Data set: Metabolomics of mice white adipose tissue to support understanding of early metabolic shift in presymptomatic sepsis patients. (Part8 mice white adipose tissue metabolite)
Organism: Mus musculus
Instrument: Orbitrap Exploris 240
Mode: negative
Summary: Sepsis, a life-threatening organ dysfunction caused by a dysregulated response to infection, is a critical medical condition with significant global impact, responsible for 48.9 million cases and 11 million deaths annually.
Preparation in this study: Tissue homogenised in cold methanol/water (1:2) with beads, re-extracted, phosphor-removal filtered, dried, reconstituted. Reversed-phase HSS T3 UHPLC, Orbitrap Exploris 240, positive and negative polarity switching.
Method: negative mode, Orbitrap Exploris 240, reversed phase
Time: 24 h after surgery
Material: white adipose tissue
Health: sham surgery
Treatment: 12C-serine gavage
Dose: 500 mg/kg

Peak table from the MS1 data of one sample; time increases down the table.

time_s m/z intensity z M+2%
512 479.066 4.7e4 - -
512 141.868 4.4e4 - -
512 358.841 3.9e4 - -
512 160.893 5.4e4 - -
512 184.890 4.5e4 - -
512 488.779 4.0e4 - -
512 330.899 3.5e4 - -
513 534.781 6.7e4 - -
513 309.153 3.5e4 - -
513 149.004 3.2e4 - -
513 274.960 3.1e4 - -
513 347.841 3.1e4 - -
514 214.867 1.1e5 - -
514 161.894 4.9e4 - -
514 222.901 4.8e4 - -
514 278.890 4.7e4 - -
514 271.874 4.5e4 - -
514 343.893 3.8e4 - -
514 793.691 3.6e4 - -
514 186.888 3.5e4 - -
514 174.951 3.1e4 - -
514 602.765 2.9e4 - -
514 535.808 2.7e4 - -
514 494.790 9.0e4 - -
514 193.857 6.7e4 - -
514 191.932 6.2e4 - -
514 433.128 6.0e4 - -
514 756.741 6.0e4 - -
514 624.755 4.4e4 - -
514 481.793 3.6e4 - -
514 159.008 3.2e4 - -
514 678.797 3.2e4 - -
515 150.876 1.3e5 - -
515 210.884 7.1e4 - -
515 382.131 6.2e4 - -
515 511.071 5.1e4 - -
515 314.848 4.7e4 - -
515 384.874 4.4e4 - -
515 414.851 3.7e4 - -
515 209.929 2.6e4 - -
515 792.690 1.0e5 - -
515 281.902 7.7e4 - -
515 443.083 6.5e4 - -
515 188.888 4.7e4 - -
515 171.886 4.2e4 - -
515 265.877 2.9e4 - -
515 203.074 2.7e4 - -
516 159.897 1.3e5 - -
516 213.873 1.1e5 - -
516 247.902 8.8e4 - -
516 102.934 7.7e4 - -
516 228.908 6.9e4 - -
516 283.856 5.8e4 - -
516 295.882 5.5e4 - -
516 184.856 5.2e4 - -
516 241.914 5.1e4 - -
516 106.944 4.6e4 - -
516 136.984 4.3e4 - -
516 647.047 4.2e4 - -
516 146.884 3.8e4 - -
516 297.925 3.7e4 - -
516 165.894 3.5e4 - -
516 105.017 3.0e4 - -
517 388.874 1.4e5 - -
517 161.850 1.1e5 - -
517 223.901 1.1e5 - -
517 242.887 7.9e4 - -
517 233.155 7.0e4 - -
517 589.762 6.6e4 - -
517 511.828 5.8e4 - -
517 465.787 5.7e4 - -
517 616.768 4.4e4 - -
517 124.891 4.3e4 - -
517 266.896 4.0e4 - -
517 380.922 3.8e4 - -
517 660.825 3.8e4 - -
517 496.790 3.4e4 - -
517 221.940 2.9e4 - -
517 125.899 8.6e4 - -
517 312.851 8.6e4 - -
517 207.976 6.7e4 - -
517 523.775 5.4e4 - -
517 224.909 4.9e4 - -
517 498.785 4.7e4 - -
517 320.834 4.1e4 - -
517 218.952 3.5e4 - -
517 672.780 3.3e4 - -
517 302.874 3.0e4 - -
517 611.717 3.0e4 - -
518 656.715 8.8e4 - -
518 170.910 8.8e4 - -
518 219.951 7.8e4 - -
518 484.834 6.5e4 - -
518 172.909 5.5e4 - -
518 394.818 4.0e4 - -
518 306.859 3.7e4 - -
518 328.891 3.0e4 - -
519 292.869 6.4e4 - -
519 536.805 6.0e4 - -
519 458.862 4.9e4 - -
519 309.857 4.0e4 - -
519 474.192 3.1e4 - -
519 524.849 1.1e5 - -
519 178.911 6.4e4 - -
519 171.879 5.1e4 - -
519 594.838 4.4e4 - -
519 119.033 3.5e4 - -
519 333.864 3.4e4 - -
519 690.693 3.1e4 - -
519 134.915 2.7e4 - -
519 667.704 2.6e4 - -
520 209.923 6.7e4 - -
520 327.906 4.2e4 - -
520 143.932 4.1e4 - -
520 598.779 3.4e4 - -
520 276.896 2.9e4 - -
521 604.793 4.4e4 - -
521 541.824 4.1e4 - -
521 657.749 4.1e4 - -
521 187.889 3.5e4 - -
521 134.988 2.9e4 - -
521 157.863 2.8e4 - -
521 744.784 2.7e4 - -
521 271.929 8.6e4 - -
521 165.844 4.4e4 - -
521 121.913 4.2e4 - -
521 598.854 4.2e4 - -
521 238.858 4.1e4 - -
521 357.922 3.0e4 - -
521 402.851 3.0e4 - -
521 215.862 2.9e4 - -
521 147.935 2.9e4 - -
522 458.161 8.3e4 - -
522 448.132 7.7e4 - -
522 573.789 5.2e4 - -
522 464.803 4.9e4 - -
522 480.811 3.8e4 - -
522 174.865 3.3e4 - -
523 102.934 9.0e4 - -
523 212.882 5.1e4 - -
523 88.933 4.7e4 - -
523 306.908 3.0e4 - -
523 507.876 2.8e4 - -
523 126.874 5.7e4 - -
523 325.906 4.3e4 - -
523 121.923 3.7e4 - -
523 557.813 3.5e4 - -
523 538.801 3.4e4 - -
524 554.720 8.3e4 - -
524 219.952 8.3e4 - -
524 197.902 5.9e4 - -
524 390.872 4.4e4 - -
524 285.853 4.0e4 - -
524 233.890 3.2e4 - -
524 324.908 3.1e4 - -
525 223.901 1.1e5 - -
525 316.948 9.1e4 - -
525 235.858 6.5e4 - -
525 497.849 4.5e4 - -
525 342.854 3.7e4 - -
525 176.949 3.7e4 - -
525 263.866 3.4e4 - -
525 673.743 3.4e4 - -
525 147.939 3.3e4 - -
525 288.936 3.3e4 - -
525 602.765 2.9e4 - -
525 378.918 1.0e5 - -
525 114.918 1.0e5 - -
525 592.837 6.9e4 - -
525 163.978 5.3e4 - -
525 505.801 4.9e4 - -
525 251.938 4.7e4 - -
525 477.778 3.0e4 - -
525 330.827 2.7e4 - -
526 99.926 8.8e4 - -
526 134.895 7.9e4 - -
526 237.931 5.3e4 - -
526 338.873 3.8e4 - -
527 412.193 8.7e4 - -
527 297.925 6.7e4 - -
527 158.939 4.8e4 - -
527 171.947 4.4e4 - -
527 570.212 9.4e4 - -
527 175.942 5.8e4 - -
528 715.201 1.2e5 - -
528 687.194 1.0e5 - -
528 561.232 9.6e4 - -
528 217.952 9.3e4 - -
528 695.213 9.2e4 - -
528 647.132 9.1e4 - -
528 509.236 7.3e4 - -
528 248.922 5.7e4 - -
528 126.905 4.8e4 - -
529 677.460 1.4e5 - -
529 574.145 1.4e5 - -
529 229.937 1.4e5 - -
529 554.196 1.3e5 - -
529 647.206 1.2e5 - -
529 572.147 1.2e5 - -
529 93.957 1.2e5 - -
529 203.074 1.1e5 - -
529 353.200 1.1e5 - -
529 326.188 1.1e5 - -
529 948.483 9.5e4 - -
529 569.307 9.4e4 - -
529 102.828 9.0e4 - -
529 935.512 9.0e4 - -
529 559.201 7.3e4 - -
529 684.186 6.9e4 - -
529 141.936 6.3e4 - -
529 189.940 5.0e4 - -
529 113.989 1.3e5 - -
529 143.952 1.2e5 - -
529 555.195 1.1e5 - -
529 677.238 1.0e5 - -
529 469.264 1.0e5 - -
529 495.267 1.0e5 - -
529 874.534 8.1e4 - -
529 146.966 7.8e4 - -
529 455.313 7.8e4 - -
529 102.933 7.1e4 - -
529 574.226 6.7e4 - -
529 293.179 6.4e4 - -
529 102.826 6.0e4 - -
529 803.092 5.8e4 - -
529 187.097 5.2e4 - -
529 131.944 4.8e4 - -
530 793.136 1.2e5 - -
530 611.155 1.0e5 - -
530 300.920 1.0e5 - -
530 755.181 9.3e4 - -
530 615.194 8.4e4 - -
530 501.275 7.3e4 - -
530 726.151 6.8e4 - -
530 727.150 5.8e4 - -
531 255.929 1.3e5 - -
531 455.188 1.3e5 - -
531 393.250 1.1e5 - -
531 692.205 1.0e5 - -
531 761.198 9.9e4 - -
531 561.175 9.7e4 - -
531 442.167 7.0e4 - -
531 633.226 6.5e4 - -
531 569.206 1.4e5 - -
531 446.162 1.3e5 - -
531 101.981 4.7e4 - -
532 436.132 1.4e5 - -
532 394.152 1.3e5 - -
532 377.162 9.4e4 - -
532 445.149 8.2e4 - -
532 472.109 5.1e4 - -
532 133.904 4.7e4 - -
532 214.926 4.5e4 - -
532 325.907 2.9e4 - -
532 191.946 2.8e4 - -
533 206.855 3.8e4 - -
535 390.872 4.4e4 - -
535 216.870 3.2e4 - -
535 517.780 2.8e4 - -
535 219.950 7.2e4 - -
535 462.878 6.8e4 - -
535 237.930 5.4e4 - -
535 305.870 3.3e4 - -
535 394.818 3.2e4 - -
536 598.854 4.3e4 - -
536 171.879 4.1e4 - -
536 127.942 4.0e4 - -
536 121.923 3.9e4 - -
536 309.857 3.8e4 - -
536 227.902 3.7e4 - -
536 426.829 3.6e4 - -
536 83.931 3.5e4 - -
536 284.878 3.5e4 - -
536 182.902 3.4e4 - -
536 89.941 3.1e4 - -
536 130.984 2.7e4 - -
537 530.025 9.1e4 - -
537 102.934 7.9e4 - -
537 525.987 7.4e4 - -
537 600.008 7.4e4 - -
537 200.859 6.8e4 - -
537 147.947 4.8e4 - -
537 104.929 4.1e4 - -
537 174.951 3.8e4 - -
537 406.862 3.2e4 - -
537 117.000 3.2e4 - -
537 330.827 3.0e4 - -
537 468.816 2.8e4 - -
537 518.040 5.8e4 - -
537 511.828 5.5e4 - -
537 624.707 3.8e4 - -
537 251.938 3.3e4 - -
537 576.862 3.0e4 - -
538 457.099 1.0e5 - -
538 661.062 7.4e4 - -
538 218.952 3.4e4 - -
538 603.029 3.3e4 - -
538 199.894 3.0e4 - -
538 141.936 2.7e4 - -
539 447.144 1.2e5 - -
539 396.146 9.7e4 - -
539 525.087 9.3e4 - -
539 349.867 5.9e4 - -
539 747.692 5.0e4 - -
539 126.874 4.6e4 - -
539 318.798 4.4e4 - -
539 556.720 4.1e4 - -
539 671.018 3.6e4 - -
539 143.932 3.5e4 - -
539 299.824 3.5e4 - -
539 793.691 3.4e4 - -
539 539.826 3.2e4 - -
539 498.102 3.1e4 - -
539 100.953 2.9e4 - -
539 223.901 9.9e4 - -
539 155.897 5.2e4 - -
539 184.890 4.5e4 - -
539 187.889 4.4e4 - -
539 426.103 3.9e4 - -
539 538.826 3.6e4 - -
539 204.974 3.4e4 - -
539 673.742 3.1e4 - -
539 124.891 2.7e4 - -
539 347.841 2.7e4 - -
540 175.962 4.9e4 - -
540 474.781 4.3e4 - -
540 515.131 3.9e4 - -
540 690.750 3.6e4 - -
540 171.886 3.5e4 - -
540 189.889 3.3e4 - -
540 290.890 3.1e4 - -
541 219.845 5.4e4 - -
541 489.825 3.8e4 - -
541 214.880 3.5e4 - -
541 164.895 3.4e4 - -
541 519.778 3.2e4 - -
541 339.838 2.9e4 - -
541 308.864 5.6e4 - -
541 617.768 4.7e4 - -
541 204.897 3.6e4 - -
542 219.951 7.2e4 - -
542 515.823 3.8e4 - -
542 357.922 3.4e4 - -
542 271.874 3.2e4 - -
542 203.074 2.7e4 - -
542 262.858 2.7e4 - -
542 314.848 3.1e4 - -
542 654.806 3.1e4 - -
542 766.695 3.1e4 - -
543 223.901 8.7e4 - -
543 431.108 7.1e4 - -
543 250.884 4.9e4 - -
544 398.072 9.8e4 - -
544 400.069 8.0e4 - -
544 102.934 7.5e4 - -
544 410.098 6.3e4 - -
544 421.078 5.3e4 - -
544 384.874 5.3e4 - -
544 324.908 4.2e4 - -
544 517.779 3.1e4 - -
544 438.178 6.4e4 - -
544 421.188 6.2e4 - -
544 164.836 6.2e4 - -
544 492.167 5.8e4 - -
544 302.874 4.0e4 - -
544 505.801 4.0e4 - -
544 147.939 3.9e4 - -
544 141.936 3.6e4 - -
544 344.864 3.0e4 - -
545 482.138 1.1e5 1 38
545 550.125 9.5e4 - -
545 434.137 6.8e4 - -
545 738.022 6.7e4 - -
545 508.135 5.7e4 - -
545 444.166 5.4e4 - -
545 417.208 5.4e4 - -
545 593.099 5.4e4 - -
545 383.221 5.2e4 - -
545 476.104 4.3e4 - -
545 136.984 4.2e4 - -
545 417.849 4.2e4 - -
545 480.140 4.0e4 - -
545 407.879 3.4e4 - -
545 500.103 3.0e4 - -
545 152.978 2.7e4 - -
546 508.086 7.5e4 - -
546 463.151 4.9e4 - -
546 221.842 3.5e4 - -
546 576.862 3.4e4 - -
546 426.829 3.1e4 - -
546 455.188 5.3e4 - -
546 518.831 3.1e4 - -
546 182.902 2.9e4 - -
546 318.872 2.8e4 - -
546 174.865 2.7e4 - -
547 206.855 5.3e4 - -
547 452.923 3.7e4 - -
547 208.977 3.3e4 - -
547 539.825 3.3e4 - -
547 131.944 3.3e4 - -
